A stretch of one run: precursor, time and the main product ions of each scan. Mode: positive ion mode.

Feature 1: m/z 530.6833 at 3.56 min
110.0719[36]
129.1030[9]
130.0637[23]
132.0785[22]
136.0745[15]
155.1173[8]
156.0106[14]
156.0763[89]
157.0966[9]
159.0908[100]
160.0927[12]
170.0596[18]
171.1083[11]
173.1237[9]
184.0702[8]
187.0927[9]
197.1285[9]
200.1356[12]
215.1389[13]
249.0989[15]
258.1556[8]
267.1055[24]
279.1313[20]
285.0184[14]
285.1175[13]
370.1104[9]
372.1344[8]
388.1299[8]

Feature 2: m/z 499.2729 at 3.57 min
120.0779[27]
129.0998[33]
133.0833[27]
136.0760[42]
138.0610[22]
143.1170[26]
156.0075[33]
157.0875[22]
162.0753[29]
173.1294[29]
177.0617[25]
177.1085[31]
201.0613[25]
215.0934[30]
215.1389[39]
222.1143[23]
232.0819[29]
243.1256[26]
249.1562[25]
253.1231[28]
272.1302[22]
299.1479[24]
303.1529[24]
317.1121[28]
354.1363[26]
371.1424[25]
497.2313[100]
497.3109[23]

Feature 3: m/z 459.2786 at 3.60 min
110.0704[20]
120.0803[18]
129.1012[33]
133.0844[80]
136.0756[16]
147.1084[16]
159.0970[16]
169.1350[24]
177.1114[60]
178.0845[24]
179.0797[21]
180.1032[15]
184.0768[17]
201.1214[22]
206.1162[77]
229.1514[16]
233.1556[14]
243.1122[15]
244.0947[15]
281.1025[18]
283.0942[100]
295.1677[19]
315.1198[19]
316.1189[15]
325.1064[39]
343.1129[35]
371.1127[23]
441.2383[19]

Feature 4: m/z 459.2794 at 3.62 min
120.0802[32]
129.1022[23]
133.0858[45]
136.0753[23]
169.1320[22]
177.1131[23]
193.0538[19]
197.1261[25]
201.1199[19]
211.1414[17]
215.1366[82]
217.1333[21]
229.1527[17]
236.1304[26]
240.1302[22]
248.1116[18]
256.1031[20]
277.1252[20]
283.0947[100]
284.0984[21]
297.1114[36]
298.1131[21]
315.1218[24]
325.1032[86]
326.1166[17]
340.1075[18]
343.1218[33]
371.1114[34]

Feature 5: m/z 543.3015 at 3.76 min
99.0424[19]
111.0417[17]
120.0810[19]
125.0597[17]
129.1034[23]
130.0640[14]
133.0853[32]
136.0762[15]
141.1013[17]
144.0634[17]
155.0704[16]
156.0762[15]
159.0858[14]
164.0707[25]
180.1002[23]
182.0824[40]
187.1438[14]
201.0682[14]
201.1214[16]
206.1154[14]
213.0804[15]
227.1019[16]
229.1539[16]
247.1080[14]
251.1307[17]
275.1381[24]
387.1949[14]
541.2609[100]

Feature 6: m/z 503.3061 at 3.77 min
120.0789[9]
126.0536[9]
129.1024[18]
133.0846[100]
134.0897[14]
136.0753[25]
143.1192[19]
150.0547[13]
159.0845[17]
166.0863[11]
173.1273[24]
177.1112[33]
181.1015[17]
182.0772[13]
186.0890[12]
197.1265[19]
201.1224[14]
215.1402[23]
216.0668[10]
217.1119[9]
221.1304[10]
229.1528[20]
243.1333[10]
245.1128[16]
249.1568[10]
254.1489[15]
272.1628[29]
367.1949[11]

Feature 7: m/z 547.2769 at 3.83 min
116.0684[47]
120.0811[52]
126.0554[37]
126.0923[28]
129.1024[44]
136.0726[58]
159.0907[66]
171.0728[37]
171.1096[40]
180.1023[56]
186.0877[44]
186.1229[46]
187.1051[52]
189.0842[100]
192.0623[29]
196.0732[28]
201.1217[74]
215.0994[40]
217.0820[44]
219.0761[27]
229.1494[33]
279.0949[30]
293.1501[28]
303.1633[44]
312.1564[33]
314.1029[33]
332.1077[71]
386.2170[32]

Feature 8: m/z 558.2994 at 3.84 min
104.0536[12]
120.0794[18]
136.0735[11]
155.0808[17]
171.1110[17]
173.1293[12]
181.0966[11]
185.0904[11]
187.1026[11]
187.1443[11]
199.1080[19]
211.1414[11]
213.0840[18]
213.1221[11]
215.1380[100]
216.1414[19]
217.0956[10]
217.1201[11]
226.1550[11]
229.1523[47]
230.1546[16]
243.1347[12]
253.1098[14]
312.1434[10]
314.1228[10]
330.1650[19]
403.0961[17]
556.3187[11]

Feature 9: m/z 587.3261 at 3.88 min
99.0422[51]
111.0424[48]
129.1019[40]
130.0466[31]
133.0851[99]
136.0743[36]
141.0643[27]
155.0698[56]
164.1080[25]
166.0842[33]
173.1251[29]
175.0959[36]
177.1115[100]
178.1161[33]
187.0714[25]
199.0952[25]
201.0824[31]
204.1005[28]
240.0997[30]
244.0916[29]
244.1631[27]
245.0810[27]
246.1180[30]
279.1346[29]
286.1447[27]
301.1579[27]
399.2263[35]
534.2967[52]

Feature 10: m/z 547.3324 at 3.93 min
110.0698[21]
119.0484[19]
120.0810[32]
122.0643[16]
129.1028[45]
132.0802[18]
133.0853[100]
134.0891[20]
136.0753[69]
147.1127[18]
159.0914[14]
166.0850[32]
177.1116[37]
180.0994[14]
185.0933[17]
187.1436[22]
201.1229[16]
202.0828[14]
203.0712[14]
223.1047[16]
233.0881[29]
240.1280[17]
244.1633[17]
245.1220[20]
255.0669[15]
261.1238[17]
301.1349[16]
385.1931[15]

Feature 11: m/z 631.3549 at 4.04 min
99.0437[17]
111.0433[16]
116.0767[10]
120.0823[14]
125.0601[12]
129.1019[17]
133.0860[43]
136.0768[24]
155.0678[18]
156.0792[10]
166.0864[12]
177.1092[18]
180.1006[29]
183.1483[10]
192.1056[10]
199.0993[10]
200.1415[9]
201.1227[9]
213.0867[15]
215.1350[13]
229.1536[11]
258.1075[10]
286.1299[11]
287.1458[15]
288.1463[10]
327.2098[14]
426.1383[10]
629.3158[100]

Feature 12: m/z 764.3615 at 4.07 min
120.0810[30]
162.0957[12]
180.1033[16]
182.1208[11]
185.0536[13]
202.0830[14]
215.1437[13]
230.0773[72]
231.0812[28]
246.1311[11]
262.1177[14]
273.1153[19]
274.1215[15]
282.0684[12]
283.1054[17]
284.0851[16]
301.1166[100]
303.1675[11]
316.1295[23]
334.1399[15]
391.1982[11]
448.1848[29]
545.2126[16]
562.2302[13]
563.2224[11]
659.2857[12]
675.3161[18]
764.3669[16]

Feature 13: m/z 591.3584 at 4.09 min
116.0736[31]
124.0746[51]
129.1032[29]
133.0854[100]
136.0769[56]
166.0838[24]
167.0797[27]
171.1128[31]
180.1012[61]
181.1091[24]
198.1224[23]
199.1824[22]
207.1100[26]
215.1361[23]
215.1615[24]
217.0859[31]
217.1310[24]
229.1186[22]
229.1562[24]
234.0728[24]
235.1392[24]
247.1149[22]
274.1161[26]
299.1391[28]
343.1409[36]
343.1740[23]
374.2032[24]
384.1886[22]

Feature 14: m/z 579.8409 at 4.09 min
110.0703[8]
120.0801[9]
128.1059[12]
129.1018[29]
136.0746[10]
148.0596[12]
157.0945[8]
166.0819[9]
173.1286[100]
174.1342[11]
180.1012[18]
181.0452[12]
184.0728[11]
186.1236[22]
201.1229[31]
208.0897[8]
235.1082[8]
244.1271[8]
255.1438[12]
258.1157[8]
273.1549[15]
285.1909[12]
299.2028[8]
301.1503[11]
303.1757[9]
398.2795[10]
400.2199[9]
559.3399[10]

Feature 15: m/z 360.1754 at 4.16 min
103.0533[41]
120.0809[54]
122.0604[47]
124.0779[63]
144.0769[36]
145.0970[57]
162.0894[34]
166.0884[77]
168.0510[40]
180.1031[100]
183.0685[40]
189.0409[36]
190.0879[38]
199.1820[35]
201.1221[54]
203.0690[39]
207.0569[44]
217.1025[34]
224.1053[34]
229.1564[34]
251.0978[40]
266.1014[35]
267.1451[39]
277.1094[35]
299.1760[38]
314.1111[34]
341.1053[36]
343.1681[38]

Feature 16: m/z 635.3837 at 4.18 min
110.0682[14]
120.0806[23]
129.1023[14]
131.0701[11]
133.0848[100]
136.0734[15]
159.0954[13]
175.0950[15]
177.1113[25]
180.1023[17]
181.1050[17]
187.1438[13]
201.0966[12]
201.1309[11]
211.1487[11]
213.1184[14]
221.1392[11]
227.1001[12]
245.1192[12]
255.1077[11]
280.1367[12]
303.1343[13]
303.1719[21]
314.1745[12]
323.1671[11]
329.1506[13]
360.1066[11]
452.1928[13]

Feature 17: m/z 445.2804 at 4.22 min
120.0824[8]
124.0761[11]
126.0894[14]
149.1071[8]
159.0914[9]
166.0851[18]
168.1026[7]
179.0937[8]
180.1018[48]
193.0965[15]
194.1072[8]
195.1110[26]
206.1171[7]
207.1117[25]
208.1202[10]
221.1272[40]
222.1332[11]
248.1777[7]
261.1597[8]
262.1686[10]
267.0959[9]
276.2073[27]
320.1969[19]
321.2043[100]
322.2068[15]
324.1286[14]
443.2274[11]
445.2789[58]

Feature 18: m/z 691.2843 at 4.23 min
124.0791[14]
130.0647[16]
159.0908[100]
160.0961[15]
170.0586[32]
187.0722[29]
187.1046[14]
215.0988[14]
216.1137[23]
217.1382[14]
227.0801[17]
229.1500[19]
244.1049[88]
245.0898[27]
245.1144[23]
335.1442[16]
356.1290[19]
359.1608[32]
373.1466[32]
402.1769[34]
413.1406[23]
430.1702[33]
514.2014[14]
571.2312[19]
588.2507[17]
589.2543[18]
616.2512[20]
691.2804[37]

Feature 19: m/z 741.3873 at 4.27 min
129.1053[1]
130.0541[1]
133.0826[1]
134.0830[1]
170.0572[1]
180.1005[1]
182.0803[1]
187.0677[1]
193.0491[1]
199.1035[1]
201.1212[1]
203.0988[1]
206.0785[1]
213.1230[1]
215.1341[1]
230.1293[1]
234.1304[1]
242.1387[1]
270.0868[1]
279.1536[1]
296.1348[1]
303.1666[1]
303.1967[1]
323.1435[1]
345.1191[1]
426.2050[1]
738.3171[1]
741.3875[100]

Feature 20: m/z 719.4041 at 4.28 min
99.0440[19]
126.0550[18]
129.1031[16]
133.0860[45]
156.0788[15]
166.0851[20]
173.1306[15]
177.1163[25]
180.1021[20]
182.0820[15]
183.1126[16]
187.0684[15]
188.0803[15]
201.1196[28]
206.0870[15]
229.1537[26]
253.1076[15]
279.1342[32]
286.1001[20]
303.1716[21]
329.1722[15]
346.1485[15]
407.1939[18]
409.1689[19]
442.2648[22]
488.2159[18]
717.2850[15]
717.3672[100]

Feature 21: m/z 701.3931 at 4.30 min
129.0993[1]
132.1012[2]
136.0786[2]
152.0685[2]
180.1005[4]
183.1511[1]
189.0860[1]
203.1113[1]
219.1087[1]
229.1557[4]
230.1604[1]
243.1382[1]
258.1050[2]
272.0585[1]
274.1161[2]
303.1706[2]
317.1494[1]
346.1445[1]
371.1274[1]
419.2165[1]
435.2114[1]
564.1302[1]
668.3033[1]
697.3569[1]
698.3615[1]
699.2694[1]
699.3530[2]
701.3922[100]

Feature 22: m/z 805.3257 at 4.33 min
159.0910[100]
186.1299[25]
187.0686[24]
203.1060[32]
215.1408[22]
229.1557[32]
234.1268[25]
244.1077[54]
254.0966[21]
262.1197[26]
273.1334[83]
284.1039[22]
301.1262[46]
302.1303[30]
303.1464[22]
303.1722[31]
341.1755[30]
342.1858[22]
355.1395[22]
384.1684[24]
402.1802[24]
430.1732[36]
470.1634[26]
487.1882[30]
505.2097[39]
507.2110[25]
544.2177[29]
805.3239[55]

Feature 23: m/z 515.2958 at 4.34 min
110.0722[50]
124.0769[32]
128.0759[30]
129.0997[39]
136.0762[92]
143.1138[33]
156.0797[30]
159.0915[34]
159.1085[51]
166.0884[38]
180.1018[80]
183.0886[39]
213.1295[35]
217.1305[33]
225.1335[100]
251.1213[29]
276.1145[32]
284.1530[33]
300.1334[33]
302.1588[29]
303.1347[35]
390.2112[82]
391.2201[33]
393.1571[31]
393.1840[35]
426.1487[31]
513.2963[29]
515.2959[43]

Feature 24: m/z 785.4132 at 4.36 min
99.0654[1]
129.1013[1]
133.0873[1]
134.0877[1]
136.0751[1]
180.1043[1]
181.0998[1]
186.0878[1]
214.1134[1]
215.1403[1]
219.1140[1]
223.1449[1]
233.1653[1]
264.0940[1]
270.0999[1]
284.2021[1]
285.1201[1]
303.1638[1]
375.1650[1]
385.2032[1]
473.2037[1]
481.2117[1]
485.2366[1]
562.2703[1]
764.4634[1]
782.4666[1]
783.3304[1]
785.4131[100]

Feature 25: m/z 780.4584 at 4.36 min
99.0446[12]
111.0429[20]
131.0686[14]
133.0844[100]
137.0572[9]
155.0689[46]
156.0721[13]
173.0807[16]
175.0943[9]
177.1122[53]
195.1222[12]
219.1241[10]
221.1379[20]
261.1296[19]
265.1667[10]
283.1705[9]
287.1479[14]
303.1372[10]
305.1577[21]
331.1771[9]
349.1823[12]
375.1993[14]
393.2114[14]
437.2354[9]
675.3745[10]
763.4299[47]
764.4390[26]
780.4572[32]

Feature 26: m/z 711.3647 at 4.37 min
115.0846[17]
120.0798[21]
155.0772[21]
166.0847[38]
173.0930[19]
180.1000[20]
181.1032[21]
191.0997[16]
201.1234[100]
202.1247[17]
208.0967[20]
217.0921[18]
229.1190[23]
229.1587[16]
235.1191[20]
243.1702[30]
244.1298[24]
270.1096[23]
293.1146[19]
303.1328[16]
303.1690[28]
346.1442[23]
407.1604[20]
445.1896[24]
498.2122[20]
517.2934[18]
580.8076[25]
702.8669[17]

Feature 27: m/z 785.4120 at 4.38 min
107.0466[1]
129.1029[1]
136.0756[2]
183.1157[1]
205.0983[2]
213.1201[2]
215.1361[1]
230.1168[1]
237.1196[1]
263.1360[1]
267.1564[1]
276.1024[1]
285.1393[2]
286.1051[1]
293.0970[1]
294.1529[1]
301.1198[1]
303.1312[1]
303.1687[2]
304.1676[2]
310.1415[1]
381.1321[1]
519.2581[1]
573.2773[1]
583.3202[1]
602.2769[1]
723.8336[1]
785.4122[100]

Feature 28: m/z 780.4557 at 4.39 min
99.0441[23]
111.0416[24]
129.0554[25]
131.0692[27]
133.0855[100]
155.0698[65]
176.1047[19]
177.1093[75]
180.1019[42]
187.0718[17]
199.0964[33]
200.1321[16]
217.1050[16]
221.0835[16]
223.1398[16]
243.1128[17]
279.1200[16]
283.1786[17]
287.1491[21]
303.1726[63]
331.1758[17]
343.1621[24]
375.1968[18]
444.1679[17]
763.4303[40]
764.4217[24]
778.3100[22]
780.4516[26]

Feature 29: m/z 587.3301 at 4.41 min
110.0683[18]
124.0740[15]
134.0959[58]
136.0756[29]
159.0911[38]
166.0852[27]
170.0580[28]
180.1025[44]
181.1023[16]
183.1479[16]
197.1272[100]
198.1292[32]
201.1207[15]
206.0947[15]
223.1432[41]
224.1510[17]
229.1568[34]
240.1202[15]
247.1254[22]
249.1204[19]
251.1377[15]
270.1075[24]
285.1777[22]
303.1703[23]
309.1869[18]
342.1696[14]
569.3227[18]
587.3281[57]

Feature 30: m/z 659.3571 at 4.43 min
129.1022[12]
131.0819[8]
147.0753[12]
157.0598[31]
157.0974[8]
159.0754[15]
171.1122[7]
175.0721[19]
185.0910[12]
199.1064[9]
226.1543[35]
228.0971[42]
229.1545[100]
230.1580[11]
246.1071[21]
250.1213[7]
268.1274[13]
288.1183[7]
313.1866[14]
315.1292[14]
325.2232[7]
333.1387[14]
376.2263[10]
472.2935[11]
493.2887[11]
511.2869[13]
592.3514[10]
610.3547[9]

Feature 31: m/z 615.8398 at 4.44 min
120.0806[10]
129.1028[18]
131.0814[34]
157.0978[14]
159.0763[46]
171.1121[12]
180.1007[19]
181.0968[17]
185.0904[11]
199.1079[10]
226.1544[47]
229.1543[100]
230.1561[17]
246.1102[17]
250.1197[9]
268.1272[19]
286.1397[10]
303.1694[14]
325.2197[11]
337.1516[10]
376.2260[15]
394.2396[9]
426.1945[10]
444.3075[10]
460.2571[9]
472.2935[11]
493.2860[23]
493.7917[11]

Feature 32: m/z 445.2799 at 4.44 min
120.0807[14]
129.0987[10]
136.0785[9]
141.0649[13]
149.1061[10]
163.1242[11]
166.0841[23]
180.1009[91]
181.1037[14]
184.0971[9]
193.0990[16]
195.1143[23]
206.1155[9]
207.1151[18]
221.1262[45]
222.1334[10]
237.1214[10]
248.1783[12]
249.1647[16]
261.1349[9]
261.1587[10]
262.1661[10]
276.2067[35]
301.1483[9]
320.1960[18]
321.2046[100]
322.2061[21]
445.2782[36]

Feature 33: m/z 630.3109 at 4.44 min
120.0793[53]
129.1007[33]
136.0753[31]
142.0501[20]
154.0480[25]
166.0888[21]
169.1322[26]
171.0752[42]
180.1003[37]
189.0854[94]
190.0881[27]
199.1032[24]
201.1239[24]
206.0826[28]
206.1243[22]
217.0798[100]
223.1106[26]
233.1601[21]
251.1018[21]
263.1011[30]
300.1675[21]
301.1601[23]
303.1683[39]
312.1491[24]
330.1663[21]
334.1443[31]
376.1830[27]
484.2366[27]

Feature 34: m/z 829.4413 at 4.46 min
111.0418[1]
133.0857[2]
134.0862[1]
136.0725[1]
143.0679[1]
172.0776[1]
173.1288[1]
177.1113[1]
180.1036[1]
215.1367[1]
217.1071[1]
229.1143[1]
234.1240[1]
256.1178[1]
284.1841[1]
287.0951[1]
293.1400[1]
303.1700[2]
317.1500[1]
320.1465[1]
328.1844[1]
336.0779[1]
449.1628[1]
583.2819[1]
600.2896[1]
808.4384[1]
808.4739[1]
829.4427[100]

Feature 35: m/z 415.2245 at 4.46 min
99.0427[21]
111.0440[14]
124.0734[15]
133.0843[20]
155.0687[10]
159.0920[27]
170.0627[11]
180.1007[100]
217.1031[13]
220.1339[10]
232.0964[17]
245.1843[10]
247.1424[10]
272.1392[24]
273.0901[10]
287.1451[10]
289.1417[12]
295.1489[10]
303.1488[12]
305.1607[31]
312.1683[14]
313.1787[11]
331.1690[25]
347.1678[19]
349.1831[30]
375.2010[10]
391.1962[26]
393.2086[19]

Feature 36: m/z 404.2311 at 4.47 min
99.0436[54]
100.0493[30]
102.0515[27]
102.0689[27]
110.0706[26]
111.0429[55]
120.0797[26]
122.0642[34]
124.0778[24]
125.0585[30]
129.0524[38]
133.0852[100]
136.0745[32]
144.0771[39]
155.0687[54]
166.0855[74]
174.0592[25]
177.1088[29]
180.0995[48]
199.0984[24]
206.1163[82]
207.1180[25]
243.1249[28]
257.1315[26]
264.1193[24]
271.1018[24]
279.1334[93]
280.1373[63]

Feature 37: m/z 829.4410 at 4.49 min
120.0811[4]
131.0650[3]
133.0827[4]
141.1013[3]
155.0833[2]
180.1006[7]
182.0772[2]
229.1550[4]
231.0955[2]
279.1487[2]
286.2137[2]
302.1396[2]
303.1679[3]
304.1792[4]
315.1444[2]
350.1184[2]
360.2103[2]
438.2003[2]
454.1575[3]
465.1753[2]
475.1816[2]
516.2531[2]
561.2943[3]
576.2804[3]
657.3007[2]
732.7622[2]
812.3387[2]
829.4417[100]

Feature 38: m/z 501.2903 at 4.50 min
110.0723[27]
111.0434[29]
124.0740[41]
130.0647[53]
132.0968[27]
133.0872[41]
137.0579[41]
155.0723[71]
156.0770[47]
159.0906[47]
164.0722[45]
166.0864[55]
173.0805[27]
180.0528[35]
180.1008[100]
185.0993[29]
195.1190[34]
202.0844[30]
212.1060[35]
221.1332[37]
243.1169[36]
244.1000[29]
246.1286[30]
272.1263[29]
287.1507[39]
303.1685[32]
374.1923[32]
377.1676[34]

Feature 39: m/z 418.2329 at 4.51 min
120.0816[9]
124.0749[11]
128.0687[9]
130.0662[6]
132.0804[9]
159.0900[10]
166.0861[19]
168.0998[6]
176.0896[7]
179.0921[7]
180.1009[46]
192.0936[7]
193.0963[56]
205.0966[18]
206.1163[14]
220.1304[16]
232.1327[13]
247.1428[18]
249.1594[48]
250.1645[7]
273.1597[7]
275.1364[6]
276.1388[6]
293.1497[42]
294.1562[100]
295.1597[24]
319.1670[8]
418.2354[20]

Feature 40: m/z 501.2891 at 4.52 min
110.0713[32]
111.0423[24]
116.0704[26]
120.0784[24]
124.0753[21]
131.0781[17]
133.0873[23]
137.0594[21]
155.0699[22]
156.0752[24]
159.0902[27]
164.1057[23]
170.0573[19]
171.1127[18]
177.1098[32]
180.1016[100]
181.1054[23]
202.0820[18]
208.0880[17]
239.1153[20]
240.1331[21]
289.1136[20]
303.1657[21]
322.1893[19]
347.1162[19]
358.2161[23]
464.2771[18]
482.2792[18]

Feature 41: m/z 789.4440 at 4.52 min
130.0496[6]
133.0826[7]
136.0758[8]
155.1159[8]
156.0750[6]
159.0882[7]
180.1002[8]
195.0705[8]
201.1214[7]
228.1315[7]
230.1072[8]
244.0940[8]
248.1349[7]
263.1361[7]
287.1281[6]
289.1531[7]
296.1411[7]
303.1652[22]
319.1264[8]
403.1925[7]
433.2488[7]
444.1870[7]
456.2225[8]
504.2053[6]
555.2674[6]
578.2504[6]
786.4089[10]
789.4441[100]

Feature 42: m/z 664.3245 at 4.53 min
102.0544[49]
110.0710[67]
120.0807[76]
126.0530[38]
136.0756[38]
156.0777[40]
157.0595[45]
173.1290[33]
174.0864[53]
180.1009[100]
187.1060[40]
202.0804[58]
211.1169[35]
215.1380[96]
216.1419[65]
217.0773[61]
233.1655[72]
241.0780[36]
243.1357[42]
261.1584[47]
269.0830[34]
302.1676[37]
303.1663[69]
331.1299[45]
345.1439[35]
346.1238[33]
513.2644[37]
596.2490[33]

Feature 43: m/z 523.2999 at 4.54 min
110.0688[37]
111.0429[33]
129.1000[44]
133.0850[90]
137.0612[47]
173.1294[32]
176.1053[32]
177.1079[28]
180.1011[100]
199.1797[50]
227.1765[46]
228.1758[32]
235.1080[42]
251.1123[30]
261.1317[41]
272.1367[30]
299.1334[34]
301.1479[51]
303.1613[30]
349.1830[32]
365.1715[29]
375.1882[28]
381.1089[33]
400.1881[73]
520.2665[39]
520.7614[53]
521.1740[28]
521.2217[46]

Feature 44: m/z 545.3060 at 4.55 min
111.0438[21]
120.0783[21]
129.1008[25]
133.0858[28]
136.0744[49]
155.0691[14]
159.0899[16]
166.0848[21]
173.0750[15]
173.1273[22]
177.1101[15]
180.1003[73]
181.1042[14]
217.1009[16]
226.0835[14]
251.0728[14]
277.0940[22]
321.1263[16]
327.1339[15]
418.1980[23]
420.2159[15]
437.2260[13]
452.2188[14]
520.2573[19]
520.7607[19]
542.2765[73]
542.7757[100]
543.2748[29]

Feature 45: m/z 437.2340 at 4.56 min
99.0420[64]
110.0679[43]
111.0428[33]
124.0736[50]
131.0730[36]
133.0831[51]
136.0716[56]
166.0870[58]
170.0598[33]
178.1155[30]
180.0986[100]
204.1002[35]
208.0988[49]
217.1052[41]
236.1209[31]
267.0931[39]
303.1370[37]
303.1697[35]
305.1543[67]
331.1734[34]
347.1678[49]
349.1823[67]
375.1960[56]
391.1933[45]
393.2074[34]
419.2214[69]
435.2187[97]
437.2357[73]

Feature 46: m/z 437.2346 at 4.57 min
99.0437[40]
110.0772[36]
111.0439[68]
116.0687[30]
120.0788[82]
129.0997[39]
133.0849[47]
136.0736[42]
145.0606[30]
162.0865[45]
166.0845[40]
177.1101[42]
180.1005[100]
197.1294[46]
246.1203[32]
257.1288[33]
275.1380[42]
279.1335[32]
281.1216[31]
287.1431[37]
294.1329[32]
315.1304[36]
347.1674[48]
349.1861[36]
375.1974[37]
419.2173[60]
435.2191[50]
437.2280[64]

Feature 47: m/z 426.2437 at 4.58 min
99.0436[20]
110.0705[15]
133.0842[40]
136.0723[15]
138.0876[21]
144.0781[29]
145.0128[16]
156.0750[15]
157.0598[15]
157.1021[14]
162.0914[15]
166.0845[19]
177.1102[15]
180.1001[100]
191.0758[17]
196.0871[18]
206.1203[14]
218.1020[16]
233.0690[15]
251.0766[22]
269.1301[14]
271.1257[28]
284.1356[20]
300.1426[18]
301.1272[15]
302.1619[16]
304.1313[25]
403.2083[17]

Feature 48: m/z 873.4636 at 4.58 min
141.1012[5]
147.1148[4]
155.0633[4]
180.0972[4]
195.0772[3]
201.1242[4]
213.1006[4]
214.1188[4]
226.1534[3]
242.1510[6]
244.1258[4]
245.0882[3]
302.1080[5]
303.1239[4]
303.1696[5]
343.1406[4]
367.0793[4]
372.1400[4]
413.2303[4]
422.2204[4]
471.2290[4]
504.2478[5]
573.3057[5]
651.3297[4]
652.2499[4]
665.3228[4]
725.3146[3]
873.4639[100]

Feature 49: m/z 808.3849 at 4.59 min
136.0722[8]
141.1016[14]
169.0961[85]
170.0985[11]
186.1231[10]
235.1084[23]
240.1685[33]
241.1739[9]
263.1025[26]
268.1637[74]
269.1685[8]
279.1333[100]
280.1366[18]
303.1652[11]
360.1553[53]
361.1556[14]
378.1961[15]
379.2015[8]
383.1907[19]
431.1904[80]
432.1959[18]
433.1893[10]
502.2635[23]
503.2648[11]
530.2609[55]
531.2567[20]
532.2646[8]
546.2926[15]

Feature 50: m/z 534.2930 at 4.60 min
107.0830[19]
124.0767[29]
136.0742[22]
140.0677[21]
159.0956[26]
179.0955[18]
180.0999[100]
181.1031[25]
201.1205[22]
213.1175[22]
215.1390[21]
217.1023[21]
229.0805[43]
229.1499[20]
230.1173[25]
244.0936[22]
257.1261[31]
261.1276[38]
264.1230[19]
276.1436[18]
303.1707[58]
305.1531[28]
393.1458[19]
393.2104[35]
408.1898[19]
437.2361[19]
438.2285[19]
459.2287[23]

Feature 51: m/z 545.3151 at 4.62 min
95.0490[32]
111.0420[39]
113.0605[50]
133.0843[96]
134.0921[23]
141.0979[24]
155.0704[42]
156.0704[22]
159.0922[30]
164.0684[30]
166.0867[37]
177.1110[84]
180.1003[100]
186.1232[52]
191.1178[22]
192.0997[34]
217.1010[24]
226.1428[24]
229.1537[40]
233.1649[22]
239.1490[24]
243.1244[36]
255.1180[25]
287.1494[30]
355.1719[21]
542.2768[31]
542.7771[27]
543.2810[27]

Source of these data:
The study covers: Homo sapiens, Rattus norvegicus
MS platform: maXis
Preparation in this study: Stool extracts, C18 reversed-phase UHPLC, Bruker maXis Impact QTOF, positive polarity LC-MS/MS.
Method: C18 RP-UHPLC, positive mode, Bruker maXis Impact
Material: stool
Dataset: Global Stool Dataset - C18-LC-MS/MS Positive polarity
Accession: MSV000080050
